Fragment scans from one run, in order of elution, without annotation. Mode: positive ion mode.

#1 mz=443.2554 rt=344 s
Peak m/z   Abund
133.085    9
195.124    21
196.125    7
363.311    100
364.315    20
441.370    6

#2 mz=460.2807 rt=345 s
Peak m/z   Abund
133.085    10
195.122    14
363.310    100
364.314    28
380.338    13
381.347    7

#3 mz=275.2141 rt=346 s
Peak m/z   Abund
85.099     5
95.087     9
109.102    12
183.174    91
184.175    8
201.187    9
219.198    4
257.211    100
258.212    14
275.217    6

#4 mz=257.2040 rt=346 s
Peak m/z   Abund
81.069     67
83.087     64
95.086     52
103.076    100
105.076    92
111.958    32
115.075    88
123.121    85
149.042    76
163.148    63
193.194    72
194.196    67
201.182    69
250.949    49

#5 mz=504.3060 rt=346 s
Peak m/z   Abund
133.084    16
177.111    6
195.123    6
221.145    4
239.148    13
343.189    4
363.308    17
407.337    100
408.337    18
424.363    79
425.365    24

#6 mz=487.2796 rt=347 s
Peak m/z   Abund
133.084    9
177.110    9
239.148    17
407.336    100
408.345    21

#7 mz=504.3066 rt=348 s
Peak m/z   Abund
133.085    12
177.112    4
195.125    5
239.150    19
407.338    100
408.340    25
423.147    5
424.365    98
425.366    32
426.366    5

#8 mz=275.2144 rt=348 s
Peak m/z   Abund
95.085     7
109.100    6
183.174    85
184.178    11
201.184    9
257.211    100
258.214    18
275.218    4

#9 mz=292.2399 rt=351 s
Peak m/z   Abund
96.087     4
103.084    7
109.103    6
131.002    5
132.001    5
183.174    77
186.882    6
201.181    4
215.186    6
239.138    6
257.210    100
258.216    17
275.222    83
276.221    15

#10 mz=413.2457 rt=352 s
Peak m/z   Abund
113.130    6
133.085    6
151.096    50
333.299    100
334.306    17

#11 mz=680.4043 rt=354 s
Peak m/z   Abund
133.085    10
177.111    9
221.140    4
265.165    4
539.417    11
583.441    11
584.474    6
600.469    100
601.470    25
602.474    4

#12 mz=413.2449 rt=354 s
Peak m/z   Abund
99.116     4
113.132    5
133.086    8
151.096    43
333.300    100
334.302    20

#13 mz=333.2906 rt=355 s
Peak m/z   Abund
85.105     7
89.063     16
99.114     18
113.139    13
125.093    9
126.139    11
127.160    5
133.076    7
135.118    10
151.097    100
152.126    5
155.082    7
165.130    10
167.103    11
183.210    6
195.123    9
201.163    9
217.191    6
239.234    6
259.198    8
270.243    7
271.206    6
272.215    6
275.112    7
298.188    10
301.223    5
316.193    8
317.207    21

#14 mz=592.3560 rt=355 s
Peak m/z   Abund
133.085    12
177.112    10
221.140    5
257.248    7
319.230    6
327.197    6
451.359    7
495.390    22
496.392    7
512.418    100
513.420    32
514.429    10

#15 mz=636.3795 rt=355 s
Peak m/z   Abund
133.086    11
177.113    11
273.220    4
319.226    100
320.230    24
495.392    8
539.418    13
540.424    10
556.442    82
557.444    37
558.445    7

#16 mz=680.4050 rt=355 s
Peak m/z   Abund
133.085    18
177.112    8
364.208    5
539.416    6
583.441    7
584.464    6
600.466    100
601.475    37

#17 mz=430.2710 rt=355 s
Peak m/z   Abund
133.086    6
135.102    4
151.096    25
231.052    7
333.299    100
334.308    24
335.300    5
350.326    14
369.229    5
413.256    7

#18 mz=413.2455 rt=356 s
Peak m/z   Abund
113.131    5
133.086    6
151.095    44
152.100    6
333.299    100
334.302    11

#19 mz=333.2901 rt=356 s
Peak m/z   Abund
89.057     25
107.073    22
113.132    11
114.140    13
127.142    15
133.084    39
141.149    8
151.096    100
170.110    16
183.176    14
195.123    37
207.099    12
225.124    9
243.170    12
271.201    21
273.226    25
289.214    22
305.159    13
317.209    12
317.251    15

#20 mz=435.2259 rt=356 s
Peak m/z   Abund
355.281    100
356.284    27

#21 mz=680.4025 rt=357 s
Peak m/z   Abund
133.086    11
177.114    12
319.227    18
320.229    6
364.207    7
364.284    19
539.418    4
583.445    14
584.462    6
600.467    100
601.473    29
602.477    9
605.420    5
676.463    5
677.468    15
678.475    8
680.409    10

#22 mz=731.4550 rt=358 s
Peak m/z   Abund
255.213    4
273.219    5
319.226    100
320.229    24
333.301    4
605.426    6
649.448    45
650.453    20
651.450    7

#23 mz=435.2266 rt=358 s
Peak m/z   Abund
212.237    5
240.231    100
241.235    20
355.281    57
356.285    11
406.350    6

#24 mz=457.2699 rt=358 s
Peak m/z   Abund
133.087    6
195.122    19
377.325    100
378.327    22

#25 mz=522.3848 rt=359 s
Peak m/z   Abund
240.232    100
241.234    17
399.304    4
443.334    37
444.336    11
478.376    8
494.406    6

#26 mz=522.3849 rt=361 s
Peak m/z   Abund
240.231    100
241.235    19
443.333    73
444.334    14
478.372    10

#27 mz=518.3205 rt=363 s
Peak m/z   Abund
89.061     5
133.085    27
177.111    11
195.125    9
239.149    27
240.154    5
377.321    26
378.325    10
421.352    100
422.353    30
423.362    7
438.378    98
439.383    34
440.389    5
443.334    5
515.377    17
516.378    6

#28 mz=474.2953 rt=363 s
Peak m/z   Abund
133.086    6
195.123    23
333.300    11
377.326    100
378.328    30
394.351    41
395.356    5
471.346    14
472.351    9

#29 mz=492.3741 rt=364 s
Peak m/z   Abund
254.248    100
255.251    17

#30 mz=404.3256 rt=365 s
Peak m/z   Abund
254.248    100
255.252    15

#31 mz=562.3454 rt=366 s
Peak m/z   Abund
133.086    12
177.111    6
283.177    7
421.352    11
422.357    5
465.381    42
466.383    15
482.405    100
483.409    31
484.408    7

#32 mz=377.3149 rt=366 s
Peak m/z   Abund
85.099     30
99.115     19
107.067    13
113.132    12
133.084    48
151.093    32
159.079    12
166.096    17
177.117    33
178.114    14
183.210    15
195.122    100
196.129    28
197.127    11
242.181    10
244.040    20
264.164    14
271.258    13
285.239    15
313.206    12
319.221    13
334.141    12
339.280    8
357.298    20
358.304    11
375.238    11

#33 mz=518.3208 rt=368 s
Peak m/z   Abund
89.060     10
133.086    11
177.110    8
195.120    5
239.149    14
377.323    13
421.352    100
422.358    26
423.362    6
438.380    98
439.384    27

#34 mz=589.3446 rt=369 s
Peak m/z   Abund
133.087    5
177.111    9
327.199    15
509.404    100
510.415    27
511.416    5

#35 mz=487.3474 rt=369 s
Peak m/z   Abund
89.061     7
133.084    16
177.115    7
239.149    9
257.245    5
365.146    9
407.336    100
408.338    24
442.202    5

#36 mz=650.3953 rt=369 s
Peak m/z   Abund
89.059     7
133.087    20
177.111    11
221.140    6
327.198    7
509.404    9
553.430    19
554.448    7
570.458    100
571.460    31
572.475    5
647.445    5
648.454    4

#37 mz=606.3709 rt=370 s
Peak m/z   Abund
133.086    10
177.111    7
327.202    7
465.377    9
509.404    23
510.409    7
526.429    100
527.432    22
528.438    7
603.407    5

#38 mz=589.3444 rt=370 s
Peak m/z   Abund
89.059     8
133.085    13
177.111    6
221.138    5
309.186    4
327.198    21
509.402    100
510.410    22
511.413    7

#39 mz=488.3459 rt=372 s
Peak m/z   Abund
89.059     11
131.071    4
133.086    13
239.149    10
240.155    4
257.245    6
301.273    5
383.164    7
407.338    100
408.337    25
409.345    10
443.205    4
471.328    8

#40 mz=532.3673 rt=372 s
Peak m/z   Abund
87.046     7
89.058     16
103.074    7
133.085    35
169.198    14
175.135    7
177.116    16
188.104    8
221.139    10
233.188    7
258.244    13
265.166    9
301.276    16
303.227    7
309.190    8
319.285    12
403.750    7
407.337    13
451.359    100
451.432    8
452.362    58
453.298    12
453.369    12
471.297    8
472.324    14
473.343    13
515.351    20
530.369    7

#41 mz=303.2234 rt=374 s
Peak m/z   Abund
107.083    5
109.101    52
123.117    22
124.124    5
125.131    8
133.101    12
147.117    10
149.133    17
151.110    13
159.117    8
161.133    5
165.128    7
173.131    22
179.107    46
180.108    5
187.153    5
193.122    93
194.126    11
201.162    33
205.120    15
215.177    6
219.138    10
247.167    17
255.211    5
256.211    5
257.225    100
258.230    17
285.224    12

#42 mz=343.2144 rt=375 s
Peak m/z   Abund
107.089    5
135.134    7
203.181    7
215.124    6
226.213    4
255.202    4
257.220    8
285.111    5
285.241    10
297.184    5
325.214    100
326.218    33
327.299    7
339.098    4
341.196    5
341.267    8

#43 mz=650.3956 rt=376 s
Peak m/z   Abund
133.086    9
177.112    12
315.285    4
327.197    4
371.229    6
553.429    29
554.441    8
555.452    4
570.460    100
571.463    41
572.462    7

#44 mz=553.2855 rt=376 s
Peak m/z   Abund
133.085    5
473.278    5
473.344    100
474.350    24
475.270    5
475.355    8
550.627    17
551.323    5
551.631    9

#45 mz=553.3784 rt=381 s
Peak m/z   Abund
133.085    9
227.200    100
228.205    10
550.629    5
551.338    15
551.631    5
551.832    6

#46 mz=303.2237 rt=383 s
Peak m/z   Abund
105.069    8
109.102    53
133.101    15
133.159    8
147.116    31
147.142    8
149.130    20
151.110    8
159.120    11
160.122    8
173.132    26
175.108    9
179.112    17
187.153    11
193.123    76
201.167    19
202.163    8
205.123    16
219.132    11
227.039    10
233.214    9
247.171    15
257.227    100
258.230    35
259.243    9
267.210    11
285.223    24
301.217    12

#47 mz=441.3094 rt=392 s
Peak m/z   Abund
89.058     20
121.069    14
133.085    43
134.089    7
165.090    14
173.129    8
177.111    21
191.109    9
203.171    6
209.117    14
219.179    7
221.141    8
227.123    7
230.221    6
247.200    10
257.247    8
291.235    18
292.235    9
301.273    8
315.180    100
316.186    18
335.260    10
377.216    7
397.290    7
423.335    10
424.327    9
435.291    16
439.313    7

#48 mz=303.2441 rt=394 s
Peak m/z   Abund
85.102     4
95.085     11
109.101    8
111.117    7
123.116    4
211.205    100
212.208    10
229.215    6
285.242    100
286.244    18

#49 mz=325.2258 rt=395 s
Peak m/z   Abund
97.099     95
131.000    46
154.086    100
198.083    66
250.171    54
267.173    60
285.280    70
301.120    61

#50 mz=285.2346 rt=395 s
Peak m/z   Abund
80.947     66
123.116    76
223.238    43
227.235    100
243.231    41

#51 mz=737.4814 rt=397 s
Peak m/z   Abund
115.076    16
133.085    37
134.086    20
136.094    11
165.094    11
166.089    12
177.111    15
185.080    17
203.168    13
207.146    16
304.238    13
321.241    13
335.172    12
349.178    11
377.324    16
413.294    11
488.192    14
615.438    20
616.450    26
649.460    31
655.500    83
656.505    14
719.493    22
720.495    15
733.560    15
735.392    100
735.481    47
735.573    16

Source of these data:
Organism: Homo sapiens
Instrument: maXis
Preparation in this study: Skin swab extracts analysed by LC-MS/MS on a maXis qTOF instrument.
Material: skin swab extract
Title: skin swabs
Tags: skin swabs, lesions
